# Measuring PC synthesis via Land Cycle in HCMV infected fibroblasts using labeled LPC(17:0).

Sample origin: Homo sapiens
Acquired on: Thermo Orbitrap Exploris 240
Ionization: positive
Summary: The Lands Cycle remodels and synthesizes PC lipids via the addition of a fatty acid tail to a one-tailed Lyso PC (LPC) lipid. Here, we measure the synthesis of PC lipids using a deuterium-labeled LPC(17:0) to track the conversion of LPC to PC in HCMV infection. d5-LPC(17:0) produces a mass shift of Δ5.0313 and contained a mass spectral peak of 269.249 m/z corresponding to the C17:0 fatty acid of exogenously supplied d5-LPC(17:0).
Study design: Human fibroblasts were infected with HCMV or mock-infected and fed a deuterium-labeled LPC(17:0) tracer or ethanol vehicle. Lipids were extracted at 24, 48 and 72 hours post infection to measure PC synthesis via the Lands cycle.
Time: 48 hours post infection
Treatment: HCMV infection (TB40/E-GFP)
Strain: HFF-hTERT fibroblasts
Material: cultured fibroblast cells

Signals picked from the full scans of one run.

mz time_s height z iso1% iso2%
574.3407 263 6.2e4 - - -
554.2875 264 2.1e5 - - -
298.3103 264 5.8e4 - - -
387.2894 265 1.4e5 - - -
598.2514 265 7.6e4 1 39 -
528.3083 266 3.2e5 1 29 -
228.2321 266 2.4e5 1 18 -
597.3377 266 7.3e4 - - -
468.3893 266 5.3e4 - - -
570.3551 267 3.3e5 1 32 -
573.3378 267 2.8e5 - - -
572.2721 267 9.9e4 1 34 -
550.2902 267 1.8e5 1 31 -
896.4623 269 1.7e5 1 56 24
512.4155 269 7.0e4 - - -
325.2348 270 1.3e5 - - -
454.2928 270 9.1e4 - - -
482.4050 271 6.9e4 - - -
446.4203 271 9.0e4 - - -
674.5044 271 6.0e4 - - -
696.4439 271 5.9e4 - - -
337.3294 272 6.9e4 - - -
660.4890 273 5.9e4 - - -
339.2892 274 2.3e5 1 23 -
518.3216 274 2.2e5 - - -
251.0467 274 9.1e4 - - -
580.3606 275 1.4e5 - - -
527.2937 275 1.3e5 - - -
649.4265 275 8.3e4 - - -
403.3974 275 8.0e4 - - -
239.0525 275 6.5e4 - - -
594.3762 276 2.3e5 1 35 -
548.2723 276 2.0e5 - - -
285.2423 276 1.1e5 - - -
394.3527 276 7.0e4 - - -
376.3185 276 6.6e4 - - -
415.2841 276 5.4e4 - - -
524.3345 276 6.4e5 1 32 -
336.3260 276 2.9e5 - - -
598.3500 276 1.5e5 1 47 -
556.3031 276 1.2e5 - - -
253.0681 276 1.2e5 - - -
570.4573 276 9.4e4 - - -
240.0603 276 8.7e4 - - -
519.3249 276 6.3e4 - - -
504.3083 277 5.7e5 1 32 -
402.3941 277 3.4e5 - - -
608.3919 277 3.1e5 1 32 -
438.3789 277 1.3e5 - - -
623.4108 277 9.7e4 - - -
548.3514 277 7.1e4 - - -
491.3608 277 7.0e4 - - -
377.3261 277 6.7e4 - - -
403.2326 277 6.5e4 - - -
578.2850 277 6.1e4 - - -
213.0369 278 4.7e5 1 15 -
648.4231 278 2.0e5 - - -
363.2893 278 1.9e5 1 21 -
606.3763 278 8.9e4 1 37 -
270.0991 278 6.2e4 - - -
225.0368 279 1.5e5 - - -
291.0813 279 9.6e4 - - -
226.0446 279 9.1e4 - - -
645.2980 279 6.5e4 - - -
353.3243 279 6.3e4 - - -
504.3443 279 5.4e4 - - -
212.0290 279 5.3e4 - - -
620.3918 280 1.8e5 - - -
583.3238 280 1.7e5 1 34 -
303.2317 280 1.2e5 - - -
478.3287 280 7.4e4 - - -
399.2506 280 7.2e4 - - -
702.3994 280 6.3e4 - - -
622.4074 281 2.3e5 - - -
623.3161 281 1.3e5 - - -
341.3049 281 7.1e4 - - -
258.2701 281 7.0e4 - - -
601.3344 281 6.6e4 - - -
658.5095 281 5.4e4 - - -
530.3240 281 1.9e5 - - -
352.3209 281 1.8e5 - - -
552.3059 281 1.2e5 - - -
250.0862 281 9.2e4 - - -
389.3050 281 8.7e4 1 37 -
532.3032 282 1.6e5 1 26 -
315.3449 282 1.0e5 - - -
621.3951 282 9.1e4 - - -
554.2852 283 1.0e5 - - -
614.4833 283 6.7e4 - - -
574.2878 283 5.8e4 - - -
574.3500 284 3.6e5 1 36 -
530.2852 284 1.8e5 - - -
552.2673 284 1.0e5 - - -
642.3420 285 6.7e4 1 52 -
314.3417 285 4.9e5 - - -
634.4075 285 2.4e5 1 41 -
508.3032 285 2.2e5 1 28 -
636.4232 285 2.0e5 1 40 -
572.3708 285 1.9e5 1 31 -
367.2842 285 1.2e5 1 28 -
325.1586 285 5.9e4 - - -
531.3273 285 5.5e4 - - -
285.2212 286 7.7e4 - - -
560.3708 286 6.5e4 - - -
372.2896 286 5.9e4 - - -
548.3710 287 1.7e5 1 40 -
430.3890 287 1.4e5 1 29 -
355.2817 288 1.1e5 1 21 -
700.2517 288 5.8e4 - - -
462.4152 289 1.1e5 - - -
506.3239 289 7.0e4 1 32 -
263.2368 290 7.2e4 - - -
454.3738 290 5.3e4 - - -
438.2978 290 8.0e4 - - -
646.4075 290 5.6e4 - - -
280.2634 291 1.5e5 - - -
344.3158 291 1.4e5 1 18 -
661.4914 291 7.9e4 - - -
698.4597 292 2.4e5 1 38 -
663.4423 292 8.9e4 - - -
716.5513 292 6.8e4 1 52 -
556.3971 293 9.5e4 - - -
288.9219 294 7.6e4 - - -
600.3660 294 5.9e4 1 45 -
510.3553 295 1.7e5 1 34 -
390.3134 295 1.8e5 1 21 32
283.2631 295 1.1e5 1 23 -
515.3867 296 3.1e5 1 28 -
237.2213 296 1.3e5 - - -
660.4232 296 1.3e5 - - -
628.4991 296 1.1e5 1 44 -
219.2107 296 1.0e5 - - -
672.5252 296 9.6e4 1 40 -
662.4388 297 2.2e5 - - -
258.2700 297 8.8e4 - - -
300.2896 297 7.0e4 - - -
513.3527 297 5.8e4 - - -
259.2419 298 3.7e5 1 20 -
427.3029 298 1.2e5 - - -
654.4336 298 7.6e4 - - -
667.4784 298 5.9e4 - - -
406.3680 298 5.6e4 - - -
724.4753 299 1.9e5 1 42 -
480.3447 299 1.4e5 1 30 -
287.2369 299 1.3e5 - - -
271.2056 299 1.1e5 1 28 -
337.2349 299 5.5e4 - - -
576.3656 299 5.5e4 - - -
536.3710 299 5.4e4 - - -
674.4620 299 2.0e5 1 50 -
482.3604 299 1.7e5 - - -
584.4730 299 1.6e5 1 34 -
475.2970 299 8.7e4 1 38 -
554.1755 299 8.3e4 - - -
678.4597 299 8.0e4 - - -
387.3105 299 7.4e4 - - -
327.2292 299 6.4e4 - - -
661.4265 299 5.9e4 - - -
926.4820 299 5.8e4 1 51 -
324.3260 299 5.7e4 - - -
428.3733 299 5.6e4 - - -
655.4372 299 5.3e4 - - -
606.4127 299 5.2e4 - - -
305.2474 300 4.1e5 1 23 -
391.3206 300 1.6e5 - - -
576.3033 300 1.0e5 - - -
512.5229 300 7.7e4 - - -
862.6447 300 6.2e4 - - -
645.4652 300 5.7e4 - - -
497.2790 300 5.6e4 - - -
257.2608 301 8.3e4 - - -
623.4525 301 6.7e4 - - -
464.3133 301 5.4e4 - - -
637.3049 302 6.7e5 1 35 10
532.3396 302 3.4e5 1 29 -
554.3214 302 2.3e5 1 26 -
500.3944 302 1.2e5 - - -
540.4468 302 1.2e5 1 40 -
818.6192 302 1.0e5 - - -
326.3416 302 7.8e4 - - -
526.4311 302 7.5e4 - - -
359.2168 302 7.0e4 - - -
601.4394 302 5.3e4 1 49 -
278.2453 303 4.5e5 1 19 -
654.3314 303 4.1e5 1 39 -
574.3864 303 2.9e5 1 34 -
738.4251 303 1.7e5 1 46 -
511.5196 303 1.4e5 - - -
659.2870 303 8.1e4 - - -
353.3412 304 1.2e5 1 34 -
694.4646 304 1.0e5 1 48 -
400.3593 304 1.0e5 - - -
666.4337 304 6.8e4 - - -
370.3031 304 2.0e5 - - -
508.3759 304 2.0e5 1 35 -
774.5927 304 1.7e5 1 39 -
674.4383 304 1.5e5 - - -
286.3013 304 8.5e4 - - -
530.3216 304 6.2e4 - - -
580.3605 304 6.2e4 - - -
425.1741 304 5.6e4 - - -
354.3365 305 3.8e5 1 21 -
336.3260 305 2.6e5 1 30 -
376.3184 305 1.6e5 1 24 -
551.3707 305 1.3e5 - - -
455.4569 305 1.1e5 1 27 -
341.2685 305 6.6e4 - - -
614.5350 306 7.2e5 1 38 9
622.4074 306 2.7e5 1 24 -
504.3059 306 2.5e5 1 23 -
508.3396 306 1.4e5 1 25 -
600.5195 306 1.4e5 1 42 -
668.4494 306 1.1e5 - - -
496.4206 306 1.1e5 - - -
326.3053 306 9.7e4 - - -
726.4909 306 9.3e4 - - -
319.2994 306 6.8e4 - - -
552.3037 306 5.4e4 - - -
482.3239 307 3.8e5 1 25 -
730.5668 307 1.7e5 1 44 -
572.4882 307 1.2e5 1 31 -
675.4422 307 6.6e4 - - -
367.3205 307 5.5e4 - - -
379.2625 308 3.7e5 1 18 12
536.4000 308 2.9e5 1 19 -
357.2806 308 1.6e5 - - -
526.2879 308 1.2e5 - - -
471.3652 308 8.6e4 - - -
422.2731 308 8.1e4 - - -
397.2919 308 7.9e4 - - -
452.3945 308 7.4e4 - - -
622.5149 308 7.3e4 - - -
560.3344 308 6.8e4 - - -
501.3757 308 6.2e4 - - -
395.2364 308 5.2e4 - - -
325.2345 308 2.1e5 - - -
686.5404 308 2.0e5 1 50 -
239.2369 308 1.5e5 - - -
356.3522 308 9.4e4 - - -
602.3813 308 7.3e4 - - -
418.3144 308 7.0e4 - - -
701.4573 308 6.3e4 - - -
683.5424 309 2.4e5 1 35 -
369.2400 309 1.5e5 - - -
415.2366 309 9.7e4 - - -
373.3106 309 9.5e4 - - -
506.3601 309 9.0e4 1 48 -
400.2482 309 8.5e4 - - -
441.2801 309 7.0e4 - - -
268.2634 309 6.3e4 - - -
434.3392 309 6.2e4 - - -
603.3845 309 5.4e4 - - -
393.2781 309 5.3e4 - - -
374.3072 310 4.6e5 1 19 -
546.3528 310 3.8e5 1 28 9
401.2445 310 2.9e5 1 29 -
332.2875 310 2.6e5 - - -
257.2474 310 2.5e5 1 18 -
423.2695 310 1.4e5 - - -
285.2212 310 1.2e5 - - -
397.2732 310 1.1e5 - - -
378.2661 310 9.1e4 - - -
625.2361 310 6.4e4 1 63 -
388.3228 310 5.9e4 - - -
304.2609 311 3.5e5 1 28 -
265.2525 311 2.6e5 1 23 -
416.3733 311 1.2e5 - - -
420.3448 311 6.4e4 - - -
458.4010 311 6.2e4 - - -
526.3772 312 2.1e5 - - -
642.5145 312 1.9e5 1 41 -
680.4489 312 1.5e5 1 40 -
537.5351 312 1.3e5 1 38 -
247.2420 312 1.1e5 - - -
700.4538 312 1.1e5 - - -
752.5063 312 9.3e4 1 42 -
563.5507 312 7.4e4 - - -
565.5663 313 9.5e4 - - -
373.3505 313 6.0e4 - - -
598.4886 313 2.7e5 1 29 -
560.4155 313 6.4e4 - - -
704.4855 314 3.0e5 1 38 -
682.4649 314 1.2e5 1 52 -
343.1692 314 8.6e4 - - -
703.5379 314 7.7e4 - - -
564.4984 314 7.1e4 - - -
430.3890 314 5.4e4 - - -
372.3471 315 2.3e5 - - -
340.3937 315 1.2e5 - - -
504.4045 315 5.3e4 - - -
550.3865 316 2.5e5 1 28 -
554.4623 316 2.2e5 1 34 -
314.3052 316 1.1e5 - - -
660.4685 316 5.8e4 - - -
706.4648 317 8.0e4 - - -
708.4805 318 1.2e5 1 29 -
726.4911 318 1.0e5 - - -
703.5068 318 6.7e4 2 91 -
391.3418 318 4.2e5 1 25 -
270.2790 318 1.8e5 - - -
408.3683 318 1.0e5 - - -
273.0909 318 9.8e4 - - -
297.0823 318 5.9e4 - - -
379.2818 318 5.4e4 - - -
510.4363 319 1.4e5 1 30 -
696.4804 320 4.8e5 1 40 9
439.3204 320 1.5e5 1 33 -
681.4940 320 9.1e4 2 85 -
714.4699 320 8.4e4 1 54 -
539.5508 320 8.0e4 - - -
678.4698 321 4.5e5 1 42 11
664.4545 321 2.8e5 1 49 10
575.3553 321 2.7e5 1 38 -
659.4812 321 1.4e5 2 57 -
258.2700 321 1.2e5 - - -
466.4101 321 7.5e4 - - -
570.3999 322 4.2e5 1 35 -
408.3084 322 1.4e5 1 28 -
654.4935 322 1.4e5 1 40 -
466.3291 322 1.2e5 1 31 -
674.4836 322 8.6e4 - - -
383.3131 322 7.6e4 - - -
487.4468 322 5.9e5 1 27 -
628.1944 322 2.1e5 1 36 30
637.4682 322 1.3e5 2 47 -
473.4312 322 1.0e5 1 36 -
445.3999 322 7.9e4 - - -
430.3638 322 6.0e4 - - -
210.1852 322 6.0e4 - - -
242.2115 322 5.5e4 - - -
615.4550 323 1.4e5 2 70 -
367.2816 323 9.2e4 1 28 -
429.0886 323 7.6e4 - - -
327.2893 324 9.7e4 - - -
417.3574 324 8.3e4 - - -
740.4854 324 5.9e4 1 52 -
422.3839 324 5.3e4 - - -
722.4961 325 3.4e5 1 43 11
439.3392 325 1.9e5 1 29 12
419.2368 325 1.4e5 1 34 -
593.4419 325 1.1e5 2 97 -
635.3298 325 5.8e4 1 53 -
690.4699 326 1.6e5 1 58 -
328.3209 326 9.5e4 - - -
510.3916 326 7.1e4 - - -
455.3342 327 4.2e5 1 30 -
398.3628 327 2.5e5 1 29 -
571.4290 327 1.3e5 2 51 -
450.3788 327 6.1e4 - - -
415.3418 327 1.8e5 1 25 -
788.5517 327 6.3e4 - - -
487.4469 329 4.3e5 - - -
549.4158 329 1.2e5 2 68 -
702.4698 329 1.2e5 - - -
473.4313 329 7.9e4 - - -
380.3522 329 7.2e4 - - -
664.5096 329 5.6e4 2 53 -
339.2869 330 6.6e5 1 23 -
417.3363 330 9.0e4 1 38 -
397.2923 331 3.1e5 1 29 -
317.3049 331 1.7e5 1 23 -
476.4308 331 1.4e5 1 33 -
337.2712 331 8.9e4 - - -
530.4203 332 9.7e4 1 38 -
363.2507 332 1.3e5 - - -
442.3890 332 7.6e4 - - -
402.3940 332 5.7e4 - - -
374.3263 332 5.4e4 - - -
306.2766 333 5.4e5 1 19 -
567.5821 333 1.7e5 - - -
662.5000 333 1.0e5 1 38 -
508.3760 333 9.2e4 1 35 -
497.3815 333 5.3e4 - - -
363.1817 334 1.3e5 - - -
641.4037 334 1.1e5 - - -
313.2049 334 7.5e4 - - -
499.1564 334 7.4e4 - - -
693.5305 334 7.3e4 2 82 -
355.2519 335 1.5e5 - - -
295.1943 335 1.4e5 - - -
431.1691 335 1.1e5 - - -
551.4344 335 8.6e4 - - -
706.5013 335 8.3e4 - - -
904.6911 335 6.7e4 - - -
213.1849 336 9.4e4 - - -
386.3434 336 6.1e4 - - -
226.2529 336 5.5e4 - - -
311.1793 336 5.3e4 - - -
365.3025 336 6.2e5 1 22 -
741.6391 336 5.7e5 - - -
825.7326 336 5.0e5 - - -
397.2714 336 4.9e5 1 39 -
450.3044 336 4.3e5 1 22 45
446.3454 336 3.2e5 1 27 -
421.3094 336 3.2e5 - - -
714.6222 336 3.1e5 1 36 -
767.6347 336 3.0e5 - - -
249.2576 336 2.6e5 - - -
798.7161 336 2.4e5 - - -
343.3205 336 2.3e5 1 24 -
